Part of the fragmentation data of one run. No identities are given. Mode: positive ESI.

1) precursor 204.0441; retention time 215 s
97.0075 2
121.9578 15
125.0027 2
133.0076 5
139.9688 2
139.9818 3
145.0075 36
151.0182 10
162.0309 3
163.0179 100
163.0394 5
181.0286 41
186.0343 3
204.0446 2

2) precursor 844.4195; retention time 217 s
70.0651 11
87.0555 3
175.0536 4
176.0377 15
183.1491 24
211.1440 23
212.1029 3
272.0700 17
290.0801 100
296.2318 4
324.2284 11
341.1275 7
342.1122 4
359.1372 23
370.1069 6
387.1330 84
454.2114 7
455.1959 12
472.2226 14
482.2074 8
483.1890 3
500.2168 27

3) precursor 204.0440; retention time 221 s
97.0075 2
121.9578 16
125.0029 2
133.0076 5
139.9690 3
139.9818 4
145.0075 33
151.0181 9
162.0306 4
163.0178 100
181.0285 43
186.0345 2
204.0439 3

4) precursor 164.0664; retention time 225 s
82.0137 19
100.0243 100
105.0334 7
115.0866 20
118.0348 32
121.9578 10
123.0402 14
123.9549 8
131.0016 4
132.0494 2
136.0758 4
141.0508 5
145.0078 3
149.0122 9
164.0700 8

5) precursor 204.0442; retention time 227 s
97.0075 2
121.9578 16
133.0074 5
139.9819 4
145.0075 32
148.0756 2
151.0183 8
162.0308 3
163.0179 100
176.0706 2
181.0286 45
186.0341 3
204.0448 2

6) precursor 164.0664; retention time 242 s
82.0137 18
100.0242 100
105.0334 7
115.0865 23
118.0348 32
121.9577 10
123.0401 13
123.9547 7
131.0016 4
132.0495 4
141.0507 5
149.0121 11
164.0695 4

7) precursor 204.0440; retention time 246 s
97.0073 2
121.9578 21
125.0021 2
133.0077 4
139.9682 3
139.9817 4
144.0809 3
145.0075 35
151.0181 9
162.0311 5
163.0178 100
181.0285 45
186.0344 2
204.0443 3

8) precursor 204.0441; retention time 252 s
97.0075 2
121.9578 20
133.0077 4
139.9693 3
139.9812 4
145.0076 36
151.0183 8
162.0308 4
163.0179 100
181.0286 41
186.0337 2
192.1160 2
204.0448 2

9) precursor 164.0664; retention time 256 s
82.0137 21
100.0242 100
105.0334 6
115.0865 19
118.0348 33
121.9578 9
123.0400 12
123.9547 6
131.0014 4
132.0492 3
141.0507 5
149.0121 10
164.0686 2

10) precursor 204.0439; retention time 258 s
121.9578 23
133.0074 5
139.9685 3
139.9816 3
145.0075 37
151.0178 8
162.0312 3
163.0178 100
181.0285 45
186.0338 3
192.1154 2
204.0440 2

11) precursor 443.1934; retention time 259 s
241.0743 17
259.0851 100
277.0956 57
282.1010 8
300.1113 3
443.1950 10

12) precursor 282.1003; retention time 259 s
84.9598 22
95.0856 5
97.8800 3
103.8513 3
112.0198 3
121.1014 3
139.1115 3
199.0386 44
207.1366 3
208.1305 7
217.0494 100
218.0532 6
235.0613 6
235.1113 6
240.0655 5
241.0753 29
259.0853 89
277.0956 39

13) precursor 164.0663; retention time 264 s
82.0137 19
100.0242 100
105.0334 6
115.0865 20
118.0348 35
121.9578 9
123.0401 13
123.9546 7
131.0016 4
132.0494 2
141.0508 6
149.0120 10
164.0687 2

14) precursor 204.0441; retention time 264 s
97.0074 2
121.9578 23
125.0025 2
133.0074 4
139.9688 4
139.9817 4
145.0075 36
151.0182 9
162.0308 4
163.0178 100
181.0285 46
186.0337 4
204.0446 3

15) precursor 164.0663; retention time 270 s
56.9651 2
82.0137 21
100.0242 100
105.0334 6
115.0865 29
118.0348 36
121.9578 8
123.0401 13
123.9548 6
131.0015 5
132.0493 5
141.0508 5
149.0121 15

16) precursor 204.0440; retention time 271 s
97.0075 2
121.9578 24
125.0021 2
133.0075 5
139.9688 3
139.9819 3
145.0075 33
151.0180 8
162.0303 4
163.0178 100
181.0285 44
186.0347 3
204.0446 3

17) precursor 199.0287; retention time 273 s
74.0964 14
74.9310 3
97.0076 9
100.0757 3
106.9919 51
115.9640 14
125.0024 100
126.9553 3
128.9507 5
130.0076 5
133.9751 4
146.9615 2
148.0182 7
158.0028 85
158.9611 2
176.0133 33

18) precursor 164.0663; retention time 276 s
82.0137 20
100.0242 100
105.0334 6
115.0866 21
118.0348 34
121.9578 8
123.0402 12
123.9548 6
131.0015 4
132.0493 3
141.0507 5
149.0122 9

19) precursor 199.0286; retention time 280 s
74.0964 13
78.9971 2
97.0076 11
100.0756 4
106.9919 52
113.9637 3
115.9640 19
125.0025 100
126.9550 3
128.9509 5
130.0079 6
133.9753 4
135.0322 2
148.0185 7
158.0028 88
176.0133 34

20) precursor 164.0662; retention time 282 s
82.0138 18
100.0243 100
105.0335 6
115.0866 29
118.0348 36
121.9579 9
123.0402 15
123.9549 6
131.0016 6
132.0494 4
141.0509 7
149.0121 14

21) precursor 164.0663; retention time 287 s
82.0137 19
100.0242 100
105.0335 7
115.0866 19
118.0348 32
121.9578 8
123.0401 15
123.9547 6
131.0014 4
132.0497 2
141.0507 5
149.0121 9

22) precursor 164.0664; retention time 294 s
82.0138 20
100.0243 100
105.0335 7
115.0866 21
118.0348 34
121.9578 7
123.0402 13
123.9547 5
131.0015 4
132.0494 3
141.0508 6
149.0121 10

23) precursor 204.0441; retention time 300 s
97.0075 3
121.9578 32
125.0032 3
133.0074 4
139.9689 5
139.9807 4
145.0075 32
151.0181 9
162.0308 6
163.0177 100
181.0286 46
186.0344 4
192.1161 6
204.0450 3

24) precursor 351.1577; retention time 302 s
269.1055 19
287.1161 97
305.1266 100
310.1323 9
323.1384 2
328.1425 7

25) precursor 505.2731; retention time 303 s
149.1326 4
167.1429 6
175.8360 2
185.1535 6
253.1409 16
275.1223 100
293.1281 5
398.0618 3
421.2529 14
427.0291 3
428.1796 3
439.2627 32
457.2702 5
467.2578 4

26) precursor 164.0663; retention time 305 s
56.9650 2
82.0137 20
100.0243 100
105.0335 5
115.0866 28
118.0349 32
121.9578 7
123.0402 14
123.9548 5
131.0016 5
132.0492 4
141.0509 5
149.0122 15

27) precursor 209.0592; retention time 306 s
84.9597 99
102.9702 13
117.9594 6
120.9807 4
123.0232 19
125.9537 5
125.9862 31
126.9895 3
133.0076 7
135.0232 73
143.9967 28
145.0096 2
147.0236 5
149.0394 3
153.0338 27
158.0395 2
161.0389 11
162.0072 2
167.0120 3
173.0389 43
191.0494 7
209.0598 100

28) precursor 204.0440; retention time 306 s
97.0074 3
121.9578 40
133.0076 4
139.9682 7
139.9817 3
145.0076 32
151.0184 8
162.0303 5
163.0178 100
181.0286 48
186.0333 4
192.1155 4
204.0449 4

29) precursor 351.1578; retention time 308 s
101.0596 22
269.1051 11
287.1164 58
305.1267 100
310.1333 3
328.1417 8

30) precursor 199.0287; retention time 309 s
74.0963 11
74.9310 2
78.9971 3
97.0076 11
100.0756 5
106.9919 50
115.9641 31
125.0025 100
126.9552 3
128.9506 6
130.0079 6
133.9752 9
135.9454 2
146.9611 3
148.0181 9
156.9906 3
158.0028 82
158.1544 4
158.9614 3
176.0133 31

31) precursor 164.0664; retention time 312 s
82.0137 21
100.0243 100
105.0335 7
115.0866 19
118.0349 33
121.9578 7
123.0402 15
123.9548 5
131.0017 4
132.0495 2
141.0507 5
149.0121 9

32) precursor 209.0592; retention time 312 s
84.9597 93
85.9632 3
102.9702 13
117.9593 4
120.9808 3
123.0231 19
125.9537 5
125.9862 29
126.9719 3
133.0075 7
135.0231 67
143.9967 25
145.0092 2
147.0231 3
149.0382 3
153.0338 23
158.0392 3
161.0389 9
167.0126 3
173.0389 37
191.0494 8
209.0598 100

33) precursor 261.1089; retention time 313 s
77.0509 4
83.9338 5
116.0705 10
149.0122 26
152.8137 5
159.1175 5
168.9745 5
172.9529 8
186.9860 5
223.0490 5
231.1217 5
261.1092 100

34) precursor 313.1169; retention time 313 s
84.9596 22
189.0555 5
199.0387 45
217.0495 100
235.0609 12
240.0653 5
248.9012 3
266.2120 3
283.7412 3

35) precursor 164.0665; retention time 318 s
56.9651 2
82.0137 19
100.0242 100
105.0334 6
115.0865 21
118.0348 31
121.9579 6
123.0402 13
123.9548 4
131.0015 4
132.0496 3
141.0507 6
149.0121 11

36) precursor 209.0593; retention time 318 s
84.9597 100
102.9702 14
117.9594 5
120.9808 3
123.0232 17
125.9537 5
125.9862 32
126.9898 2
133.0077 6
135.0232 62
143.9968 28
145.0092 2
147.0231 2
149.0388 2
153.0338 22
158.0394 2
161.0387 7
162.0073 2
167.0121 4
173.0389 36
191.0494 6
209.0599 86

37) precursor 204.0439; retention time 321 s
97.0074 2
121.9578 44
125.0023 2
133.0072 4
139.9679 9
139.9816 3
145.0075 36
151.0183 8
162.0310 6
162.9833 3
163.0176 100
181.0286 45
186.0342 4
192.1163 5
204.0435 3

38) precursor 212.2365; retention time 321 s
56.9651 6
58.0654 4
88.9526 11
112.9910 4
113.0711 4
121.9579 6
129.9344 5
130.9329 8
130.9582 18
131.0015 40
147.9452 7
148.9436 8
148.9687 29
149.0121 100
152.0707 31
167.0229 24
170.0963 4
171.9852 5
172.0280 10
191.0993 5
200.1048 8
212.2371 51

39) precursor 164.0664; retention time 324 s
82.0137 19
100.0243 100
105.0335 5
107.0490 3
115.0865 19
118.0348 30
121.9578 7
123.0402 16
123.9548 5
131.0013 4
141.0505 5
149.0121 9

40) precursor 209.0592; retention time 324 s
84.9597 100
85.9630 2
102.9702 15
117.9595 5
120.9808 3
123.0231 16
125.9537 5
125.9862 31
126.9720 3
133.0076 6
135.0232 64
143.9968 31
147.0235 3
149.0386 3
153.0337 22
161.0389 9
162.0075 4
163.0194 3
167.0129 2
173.0389 36
191.0493 8
209.0598 86

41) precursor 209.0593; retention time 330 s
84.9597 100
102.9702 15
117.9594 7
120.9806 4
123.0232 15
125.9539 4
125.9862 32
126.9897 3
133.0076 6
135.0231 58
143.9966 26
145.0097 2
147.0230 2
149.0387 3
153.0338 22
158.0393 3
161.0390 6
162.0073 2
167.0128 3
173.0389 34
191.0488 7
209.0599 79

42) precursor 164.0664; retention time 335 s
82.0137 20
100.0242 100
105.0334 6
115.0865 20
118.0348 31
121.9577 6
123.0401 15
123.9547 4
131.0014 4
132.0491 2
141.0507 6
149.0121 11

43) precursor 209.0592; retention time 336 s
84.9597 100
85.9630 3
102.9702 15
117.9594 7
120.9807 4
123.0232 14
125.9534 6
125.9862 34
126.9718 3
126.9896 2
133.0075 6
135.0231 47
143.9967 30
145.0096 2
147.0233 3
153.0338 17
161.0390 7
162.0072 3
167.0126 4
173.0389 29
191.0495 5
209.0598 61

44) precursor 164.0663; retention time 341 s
82.0137 19
100.0243 100
105.0335 5
115.0866 20
118.0348 34
121.9578 6
123.0402 15
123.9547 5
131.0016 3
132.0492 3
141.0509 6
149.0121 10

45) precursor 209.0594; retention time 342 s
84.9597 100
102.9702 17
117.9594 8
120.9806 4
123.0232 12
125.9534 4
125.9862 31
126.9897 2
133.0074 4
135.0231 42
143.9968 29
145.0095 3
147.0233 3
153.0339 15
161.0391 5
162.0073 2
167.0125 3
173.0389 25
191.0497 4
209.0598 57

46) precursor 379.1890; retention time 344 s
297.1375 11
315.1476 61
333.0721 3
333.1579 100
338.1637 6
356.1754 8

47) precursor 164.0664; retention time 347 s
56.9650 2
82.0137 20
100.0243 100
105.0335 6
115.0866 23
118.0348 33
121.9578 5
123.0402 16
123.9547 4
131.0015 5
132.0494 3
141.0506 6
149.0122 11

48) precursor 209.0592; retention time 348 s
84.9597 100
85.9633 3
102.9702 14
117.9595 9
120.9809 4
123.0232 8
125.9538 5
125.9862 33
133.0077 3
135.0231 35
135.9700 3
143.9968 30
145.0098 2
153.0338 13
161.0390 4
162.0074 3
167.0124 4
173.0389 21
191.0494 3
209.0598 42

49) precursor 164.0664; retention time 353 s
82.0137 19
100.0242 100
105.0335 6
115.0865 19
118.0348 34
121.9578 5
123.0402 16
123.9548 4
131.0014 4
132.0494 3
141.0508 6
149.0121 9

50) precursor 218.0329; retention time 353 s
56.9653 5
81.0004 7
131.0014 33
134.9533 6
135.9262 28
138.1279 4
149.0121 100
152.9645 7
153.9368 43
167.0227 22
171.9472 4
172.0281 9
176.9549 8
176.9709 7
177.0070 71
177.0606 5
195.0174 16
195.0720 26
218.0329 3

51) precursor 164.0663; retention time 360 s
82.0137 17
100.0243 100
105.0334 6
115.0866 20
118.0348 32
121.9578 5
123.0401 15
123.9547 4
131.0016 4
141.0507 7
149.0121 10

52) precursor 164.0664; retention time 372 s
82.0137 20
100.0243 100
105.0333 6
115.0865 28
118.0348 36
121.9578 5
123.0403 17
123.9546 4
131.0014 6
132.0492 4
141.0508 6
149.0120 13

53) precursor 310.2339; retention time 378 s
53.0797 5
57.0702 6
83.0850 6
113.0710 11
146.8545 7
222.9057 10
228.0199 9
246.0302 12
251.1101 10
310.2350 100

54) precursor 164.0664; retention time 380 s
56.9652 2
82.0137 19
100.0242 100
105.0334 5
115.0865 24
118.0348 33
121.9577 5
123.0401 16
123.9547 3
131.0014 4
132.0493 3
141.0506 7
149.0121 11

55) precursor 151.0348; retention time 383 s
82.0139 9
87.0042 11
88.0043 35
88.0757 5
95.0856 5
96.0205 12
97.0095 25
100.0242 30
105.0033 9
105.9629 4
108.0564 49
109.9587 10
110.0085 10
111.0201 46
113.0709 44
115.9641 14
118.0349 10
119.0634 100
128.0192 58
133.9746 10
146.0297 8
151.0369 9

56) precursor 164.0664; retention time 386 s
82.0138 18
100.0243 100
105.0334 5
115.0866 19
118.0349 31
121.9576 4
123.0402 16
123.9548 3
131.0014 4
132.0493 3
141.0509 7
149.0121 8

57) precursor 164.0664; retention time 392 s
82.0138 20
100.0243 100
105.0336 5
115.0866 16
118.0349 32
121.9578 4
123.0403 17
123.9550 2
131.0014 4
141.0508 7
149.0121 8

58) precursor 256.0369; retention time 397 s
50.0477 3
113.0708 100
121.0860 5
151.8989 4
161.9765 4
170.0247 20
171.0214 98
187.0164 62
189.0322 48
191.0426 8
205.0273 17
209.0535 27
210.0556 7
212.0470 9
214.0148 6
214.9739 19
215.0115 42
232.9837 8
233.0221 23

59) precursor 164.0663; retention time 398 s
82.0138 17
100.0243 100
105.0334 6
115.0866 21
118.0348 31
121.9578 5
123.0402 18
123.9547 3
131.0016 4
132.0495 3
141.0508 6
149.0122 10

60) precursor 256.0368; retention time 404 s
85.0759 4
113.0710 100
149.0147 4
170.0248 15
171.0215 82
186.0191 4
187.0166 60
189.0320 45
191.0125 5
192.0453 3
205.0273 5
209.0537 21
210.0546 5
212.0476 8
214.0130 4
214.2162 6
214.9735 7
215.0114 58
232.0245 5
232.9835 7
233.0220 26
256.0362 4

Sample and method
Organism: Pan troglodytes
Mass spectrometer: Q Exactive
Material: feces
Method: LC-MS/MS, Q Exactive, DDA
Extract: 50% methanol
Dataset: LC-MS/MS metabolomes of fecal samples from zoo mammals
